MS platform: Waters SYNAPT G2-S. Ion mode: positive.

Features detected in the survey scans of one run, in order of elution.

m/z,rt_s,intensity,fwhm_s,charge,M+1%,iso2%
604.2907,324,8.1e2,24,-,-,-
209.2006,324,8.1e2,89,-,-,-
318.2248,324,5.5e2,20,-,-,-
174.1485,324,5.0e2,40,-,-,-
184.1703,324,3.6e2,20,-,-,-
218.1064,324,3.5e2,57,-,-,-
194.1176,328,7.0e2,98,-,-,-
280.1913,328,6.5e2,69,-,-,-
176.1068,328,5.5e2,52,-,-,-
487.5049,328,4.9e2,49,-,-,-
231.2505,328,4.7e2,82,-,-,-
505.1038,328,4.5e2,37,-,-,-
374.3421,328,4.1e2,29,-,-,-
512.4138,328,4.0e2,25,-,-,-
259.2814,328,3.8e2,65,-,-,-
241.2714,328,3.5e2,25,-,-,-
308.1850,333,1.6e3,65,-,-,-
188.0375,333,1.5e3,20,-,-,-
236.0918,333,9.1e2,20,-,-,-
453.2080,333,7.8e2,74,-,-,-
605.3052,333,6.4e2,33,-,-,-
228.1025,333,5.3e2,42,-,-,-
294.2066,333,4.9e2,77,-,-,-
614.3044,333,4.8e2,57,-,-,-
324.3251,333,4.8e2,65,-,-,-
239.1793,333,4.6e2,24,-,-,-
304.1744,333,4.5e2,20,-,-,-
142.0342,333,4.4e2,45,-,-,-
239.1469,333,4.0e2,49,-,-,-
263.1390,333,3.9e2,32,-,-,-
346.3098,336,9.1e2,152,-,-,-
357.0676,336,8.3e2,102,-,-,-
287.2368,336,6.3e2,42,-,-,-
191.0549,336,6.1e2,114,-,-,-
225.1598,336,5.7e2,37,-,-,-
129.1028,336,5.6e2,25,-,-,-
121.0398,336,5.4e2,77,-,-,-
582.3081,336,5.1e2,44,-,-,-
534.2944,336,4.2e2,33,-,-,-
652.4118,336,3.7e2,29,-,-,-
699.3683,341,1.7e3,20,-,-,-
114.8931,341,1.2e3,62,-,-,-
124.0870,341,8.0e2,152,-,-,-
111.0917,341,6.8e2,208,-,-,-
432.2760,341,5.6e2,49,-,-,-
759.5755,341,5.3e2,45,-,-,-
290.1739,341,4.0e2,62,-,-,-
273.1669,344,1.5e3,77,-,-,-
781.1461,344,1.3e3,77,-,-,-
323.1945,344,1.2e3,69,-,-,-
212.2371,344,1.0e3,86,-,-,-
752.2310,344,9.3e2,57,-,-,-
737.3222,344,9.1e2,17,-,-,-
726.2267,344,8.5e2,77,1,72,-
195.1213,344,6.4e2,54,-,-,-
213.1636,344,6.4e2,24,-,-,-
237.1948,344,5.9e2,81,-,-,-
363.3101,344,5.0e2,45,-,-,-
289.1402,344,5.0e2,70,-,-,-
163.0755,344,4.7e2,89,-,-,-
371.3245,344,4.5e2,54,-,-,-
483.2154,344,4.2e2,49,-,-,-
102.0914,344,3.9e2,40,-,-,-
783.1422,344,3.4e2,57,-,-,-
629.3073,344,3.4e2,45,-,-,-
166.0319,349,1.1e3,24,-,-,-
225.0683,349,7.5e2,24,-,-,-
411.3084,349,6.0e2,20,-,-,-
195.1567,349,5.6e2,74,-,-,-
251.0470,349,5.5e2,74,-,-,-
439.1930,349,5.3e2,142,-,-,-
673.3340,349,3.7e2,32,-,-,-
431.2746,353,1.6e3,37,-,-,-
326.3774,353,1.2e3,90,-,-,-
271.0741,353,1.1e3,24,-,-,-
295.0729,353,1.1e3,20,-,-,-
409.1817,353,1.1e3,81,-,-,-
613.1800,353,8.5e2,81,-,-,-
214.1416,353,6.4e2,15,-,-,-
139.1233,353,5.8e2,90,-,-,-
388.3926,353,5.7e2,109,-,-,-
596.2932,353,5.4e2,15,-,-,-
505.2073,353,5.0e2,20,-,-,-
701.4046,353,3.9e2,37,-,-,-
171.1161,353,3.8e2,37,-,-,-
103.0757,353,3.7e2,49,-,-,-
195.1136,353,3.4e2,32,-,-,-
779.1458,356,1.6e3,86,1,77,-
610.3333,356,9.2e2,29,-,-,-
140.0017,356,8.4e2,61,-,-,-
327.2007,356,7.6e2,190,-,-,-
541.2581,356,6.5e2,57,-,-,-
138.0914,356,6.4e2,77,-,-,-
222.1685,356,6.2e2,65,-,-,-
677.2397,356,6.2e2,57,-,-,-
310.2207,356,6.0e2,57,-,-,-
637.2716,356,5.4e2,40,-,-,-
328.2073,356,4.6e2,57,-,-,-
223.2168,356,4.5e2,45,-,-,-
225.1968,356,4.1e2,54,-,-,-
705.1274,361,1.3e3,77,-,-,-
277.1038,361,1.1e3,74,-,-,-
179.0353,361,9.5e2,29,-,-,-
532.2912,361,9.0e2,49,-,-,-
160.9011,361,8.0e2,24,-,-,-
125.0710,361,6.7e2,77,-,-,-
592.3214,361,6.3e2,20,-,-,-
682.3712,361,6.2e2,29,-,-,-
237.2316,361,6.0e2,74,-,-,-
347.1824,361,5.9e2,52,-,-,-
231.0855,361,5.9e2,29,-,-,-
266.1380,361,5.5e2,24,-,-,-
477.3543,361,4.9e2,57,-,-,-
125.0257,361,4.3e2,62,-,-,-
175.1333,361,3.4e2,29,-,-,-
229.1545,365,1.6e3,54,-,-,-
584.2315,365,1.1e3,17,-,-,-
496.2683,365,8.9e2,36,-,-,-
176.8752,365,8.3e2,20,-,-,-
287.2342,365,8.2e2,29,-,-,-
585.2793,365,7.8e2,37,-,-,-
573.2970,365,5.5e2,24,-,-,-
181.0336,365,5.1e2,20,-,-,-
351.0983,365,4.5e2,82,-,-,-
340.2042,365,4.0e2,22,-,-,-
533.3391,365,4.0e2,37,-,-,-
188.1281,365,3.5e2,57,-,-,-
680.4030,365,3.3e2,65,-,-,-
365.1559,369,1.4e3,65,-,-,-
321.1298,369,1.3e3,81,-,-,-
725.2247,369,1.3e3,57,-,-,-
178.1435,369,1.3e3,74,-,-,-
226.1426,369,1.1e3,25,-,-,-
295.1208,369,1.0e3,17,-,-,-
337.2727,369,9.7e2,32,-,-,-
322.2113,369,9.7e2,81,-,-,-
251.1352,369,9.4e2,25,-,-,-
668.3961,369,9.2e2,25,-,-,-
552.2684,369,8.1e2,17,-,-,-
317.0627,369,7.6e2,22,-,-,-
219.1865,369,6.6e2,101,-,-,-
782.1443,369,6.2e2,64,-,-,-
354.2832,369,5.8e2,57,-,-,-
663.4409,369,5.8e2,36,-,-,-
568.2634,369,5.6e2,29,-,-,-
157.1014,369,5.3e2,37,-,-,-
203.1786,369,5.1e2,22,-,-,-
128.0619,369,4.0e2,24,-,-,-
233.0784,373,1.4e3,82,-,-,-
508.3007,373,1.1e3,20,-,-,-
224.1279,373,1.0e3,97,-,-,-
706.1293,373,9.7e2,69,-,-,-
343.2911,373,8.1e2,24,-,-,-
241.2349,373,7.5e2,61,-,-,-
244.1538,373,7.4e2,24,-,-,-
106.0500,373,5.4e2,29,-,-,-
622.3635,378,1.2e3,24,-,-,-
613.0775,378,1.1e3,17,-,-,-
707.1272,378,9.6e2,69,-,-,-
367.0552,378,8.2e2,20,-,-,-
727.2271,378,8.1e2,37,-,-,-
375.2140,378,7.4e2,81,-,-,-
155.0107,378,6.2e2,37,-,-,-
176.9995,378,5.7e2,40,-,-,-
497.2356,378,5.1e2,25,-,-,-
176.1285,378,4.8e2,36,-,-,-
427.3873,378,4.6e2,40,-,-,-
549.3175,378,4.5e2,36,-,-,-
671.3436,378,3.5e2,32,-,-,-
219.0361,381,1.5e3,20,-,-,-
555.2398,381,1.4e3,17,-,-,-
599.2677,381,1.2e3,24,-,-,-
710.4121,381,1.2e3,32,-,-,-
135.0671,381,9.1e2,20,-,-,-
731.3425,381,8.8e2,20,-,-,-
137.3015,381,8.1e2,15,-,-,-
200.0849,381,7.9e2,17,-,-,-
137.3261,381,6.1e2,25,-,-,-
798.4642,381,3.9e2,45,-,-,-
537.2791,385,1.7e3,15,-,-,-
555.3007,385,1.5e3,32,-,-,-
283.1213,385,1.5e3,45,-,-,-
534.3063,385,1.4e3,20,-,-,-
578.3374,385,1.1e3,20,-,-,-
116.0708,385,1.0e3,52,-,-,-
172.0969,385,8.5e2,15,-,-,-
430.2916,385,8.5e2,25,-,-,-
290.1944,385,8.4e2,20,-,-,-
412.2841,385,7.9e2,25,-,-,-
137.1076,385,7.0e2,15,-,-,-
754.4365,385,6.7e2,17,-,-,-
346.9952,385,6.4e2,20,-,-,-
610.3665,385,5.8e2,57,-,-,-
288.1807,390,1.4e3,20,-,-,-
398.1724,390,1.3e3,25,-,-,-
806.5683,390,1.2e3,49,-,-,-
467.1861,390,1.1e3,20,-,-,-
323.1980,390,1.1e3,24,-,-,-
511.2122,390,1.1e3,20,-,-,-
423.1613,390,1.0e3,29,-,-,-
429.2367,390,9.9e2,17,-,-,-
652.3809,390,9.1e2,45,-,-,-
490.2829,390,8.4e2,15,-,-,-
343.2953,390,8.0e2,61,-,-,-
759.5681,390,7.2e2,57,-,-,-
184.0732,390,6.7e2,74,-,-,-
316.2088,390,6.5e2,49,-,-,-
225.1618,390,6.2e2,32,-,-,-
170.1300,390,5.9e2,37,-,-,-
760.5828,390,4.5e2,33,-,-,-
271.2008,390,4.1e2,37,-,-,-
210.0508,393,1.5e3,12,-,-,-
379.1364,393,1.1e3,21,-,-,-
393.2389,393,7.8e2,20,-,-,-
307.1215,393,6.1e2,37,-,-,-
608.3782,393,5.6e2,62,-,-,-
477.2970,393,5.6e2,61,-,-,-
280.1880,393,5.0e2,37,-,-,-
679.4012,393,4.6e2,21,-,-,-
283.0461,393,4.5e2,32,-,-,-
311.2024,393,3.7e2,36,-,-,-
282.0488,398,1.6e3,24,-,-,-
335.1085,398,1.2e3,21,-,-,-
126.0236,398,9.3e2,24,-,-,-
266.0741,398,8.4e2,25,-,-,-
550.6297,398,7.6e2,44,-,-,-
347.1831,398,4.5e2,40,-,-,-
221.0850,398,3.9e2,25,-,-,-
667.3125,402,1.2e3,25,-,-,-
525.3702,402,7.8e2,40,-,-,-
659.2859,402,6.0e2,20,-,-,-
222.1704,402,5.4e2,20,-,-,-
564.3575,402,3.8e2,25,-,-,-
652.4072,402,3.4e2,25,-,-,-
143.0730,406,1.7e3,20,-,-,-
102.0551,406,1.5e3,15,-,-,-
261.1281,406,1.2e3,57,-,-,-
595.3149,406,1.0e3,20,-,-,-
523.3541,406,9.6e2,29,-,-,-
119.0682,406,8.1e2,20,-,-,-
385.1786,406,7.2e2,24,-,-,-
672.3660,406,7.2e2,24,-,-,-
115.0549,406,6.7e2,20,-,-,-
356.0721,406,6.7e2,33,-,-,-
429.0869,406,5.4e2,37,-,-,-
117.0571,406,5.2e2,25,-,-,-
598.3298,406,4.7e2,20,-,-,-
458.4779,406,3.3e2,29,-,-,-
142.0865,410,1.6e3,17,-,-,-
124.0759,410,1.3e3,12,-,-,-
265.0337,410,1.1e3,17,-,-,-
252.1700,410,7.9e2,36,-,-,-
524.3643,410,7.5e2,24,-,-,-
782.5659,410,7.5e2,72,-,-,-
282.0524,410,7.3e2,20,-,-,-
136.0761,410,5.0e2,15,-,-,-
710.1966,410,4.6e2,40,-,-,-
285.3341,410,3.9e2,57,-,-,-
204.1134,410,3.7e2,45,-,-,-
760.5704,410,3.0e2,15,-,-,-
112.8959,413,1.5e3,24,-,-,-
454.2161,413,1.4e3,17,-,-,-
758.5685,413,1.3e3,15,-,-,-
249.0607,413,1.1e3,20,-,-,-
807.5692,413,1.0e3,44,-,-,-
114.8928,413,9.9e2,17,-,-,-
520.3331,413,9.1e2,42,-,-,-
522.3532,413,5.4e2,33,-,-,-
786.5950,413,5.4e2,52,-,-,-
294.2046,413,5.1e2,20,-,-,-
236.0726,413,5.0e2,20,-,-,-
615.4009,413,4.0e2,15,-,-,-
227.1830,413,3.5e2,37,-,-,-
148.1143,413,3.1e2,28,-,-,-
168.0663,418,1.2e3,13,-,-,-
252.0505,418,6.9e2,20,-,-,-
170.0491,418,5.8e2,28,-,-,-
459.4732,418,4.2e2,37,-,-,-
354.2853,418,4.1e2,20,-,-,-
537.1612,422,4.8e2,40,-,-,-
178.8733,422,4.6e2,36,-,-,-
796.2814,422,4.5e2,33,-,-,-
306.3066,422,4.5e2,88,-,-,-
251.0472,422,4.4e2,45,-,-,-
176.8757,426,1.6e3,25,-,-,-
593.3288,426,3.8e2,16,-,-,-
221.1861,430,1.4e3,15,-,-,-
541.2605,430,3.9e2,32,-,-,-
322.0806,435,1.3e3,16,-,-,-
118.1592,435,8.8e2,20,-,-,-
118.2987,435,8.4e2,23,-,-,-
118.2792,435,7.3e2,25,-,-,-
118.1795,435,7.2e2,28,-,-,-
118.1686,435,7.1e2,28,-,-,-
118.3304,435,6.8e2,16,-,-,-
118.2068,435,5.1e2,28,-,-,-
375.3578,435,4.6e2,25,-,-,-
202.0738,435,2.7e2,15,-,-,-
235.0310,438,1.4e3,16,-,-,-
184.0964,438,1.3e3,12,-,-,-
212.9785,438,8.8e2,20,-,-,-
118.3574,438,7.6e2,12,-,-,-
118.3203,438,6.7e2,36,-,-,-
514.5375,438,5.6e2,32,-,-,-
118.3445,438,5.1e2,28,-,-,-
114.0507,438,4.5e2,20,-,-,-
190.9873,438,4.4e2,15,-,-,-
197.0055,438,3.8e2,15,-,-,-
360.0101,442,1.3e3,15,-,-,-
118.3062,442,1.2e3,33,-,-,-
118.1187,442,8.5e2,15,-,-,-
344.0345,442,7.2e2,15,-,-,-
347.3233,442,6.3e2,28,-,-,-
118.1431,442,5.9e2,20,-,-,-
118.2235,442,5.5e2,28,-,-,-
230.9506,442,5.0e2,20,-,-,-
118.2341,442,4.2e2,28,-,-,-
118.1525,442,3.9e2,25,-,-,-
118.2743,442,3.5e2,33,-,-,-
177.1265,442,2.4e2,40,-,-,-
188.0056,446,8.6e2,16,-,-,-
104.0533,446,7.7e2,20,-,-,-
118.3373,446,6.3e2,28,-,-,-
836.2217,446,5.9e2,25,-,-,-
527.2467,446,4.1e2,45,-,-,-
240.9850,446,3.3e2,32,-,-,-
102.9687,446,3.2e2,45,-,-,-
234.0433,446,2.7e2,16,-,-,-
176.8752,450,1.4e3,20,-,-,-
160.9014,450,1.4e3,20,-,-,-
150.0580,450,9.4e2,20,-,-,-
196.0832,450,8.3e2,16,-,-,-
200.1288,450,6.2e2,25,-,-,-
305.1549,450,5.6e2,43,-,-,-
118.3505,450,5.2e2,33,-,-,-
144.9279,450,4.2e2,36,-,-,-
395.1629,450,3.4e2,36,-,-,-
740.4563,450,3.4e2,20,-,-,-
727.2181,450,3.2e2,28,-,-,-
118.3827,450,2.8e2,25,-,-,-
328.2094,450,2.6e2,41,-,-,-
116.9682,455,1.6e3,20,-,-,-
761.2275,455,9.9e2,33,-,-,-
612.1870,455,7.3e2,16,-,-,-
331.2066,455,5.6e2,85,-,-,-
280.0967,455,4.9e2,45,-,-,-
357.0652,455,4.4e2,28,-,-,-
238.0927,458,1.5e3,25,-,-,-
220.0830,458,1.1e3,25,-,-,-
725.2262,458,8.7e2,32,-,-,-
179.0353,458,7.4e2,28,-,-,-
722.5049,458,5.6e2,48,-,-,-
261.1306,458,5.5e2,53,-,-,-
369.3840,458,5.2e2,57,-,-,-
368.4220,458,4.0e2,28,-,-,-
179.0026,458,3.1e2,25,-,-,-
433.2456,463,1.1e3,15,-,-,-
222.1694,463,8.6e2,28,-,-,-
260.0743,463,6.1e2,28,-,-,-
371.2270,463,6.0e2,36,-,-,-
520.3284,463,4.8e2,33,-,-,-
120.9821,463,4.3e2,23,-,-,-
221.0847,463,3.5e2,33,-,-,-
159.1195,463,2.3e2,45,-,-,-
350.9264,466,8.3e2,32,-,-,-
318.1884,466,7.1e2,16,-,-,-
477.3000,466,5.8e2,65,-,-,-
356.0741,466,3.0e2,28,-,-,-
600.4613,466,2.9e2,36,-,-,-
187.1250,466,2.4e2,28,-,-,-
495.9255,470,1.5e3,25,-,-,-
473.9353,470,1.4e3,20,-,-,-
203.9307,470,1.1e3,37,-,-,-
181.1698,470,1.1e3,53,-,-,-
848.9939,470,6.3e2,20,-,-,-
180.1014,470,6.1e2,20,-,-,-
721.5032,470,5.9e2,40,-,-,-
751.2289,470,5.8e2,48,-,-,-
674.8658,470,5.7e2,20,-,-,-
513.8969,470,5.0e2,28,-,-,-
477.2948,470,4.3e2,41,-,-,-
512.4107,470,3.9e2,48,-,-,-
804.2408,470,3.0e2,25,-,-,-
366.9032,475,1.3e3,25,-,-,-
511.8978,475,1.2e3,25,-,-,-
217.1044,475,1.1e3,65,-,-,-
237.1162,475,9.2e2,17,-,-,-
620.9312,475,9.0e2,35,-,-,-
636.8984,475,8.1e2,28,-,-,-
658.8937,475,7.0e2,28,-,-,-
429.0868,475,6.6e2,60,-,-,-
803.2492,475,5.8e2,17,-,-,-
142.0351,475,5.7e2,45,-,-,-
154.0492,475,5.1e2,23,-,-,-
783.9067,475,4.8e2,24,-,-,-
332.9552,478,1.7e3,44,-,-,-
361.3644,478,1.2e3,65,-,-,-
124.0869,478,9.1e2,28,-,-,-
688.1990,478,8.7e2,36,-,-,-
723.9628,478,8.1e2,25,-,-,-
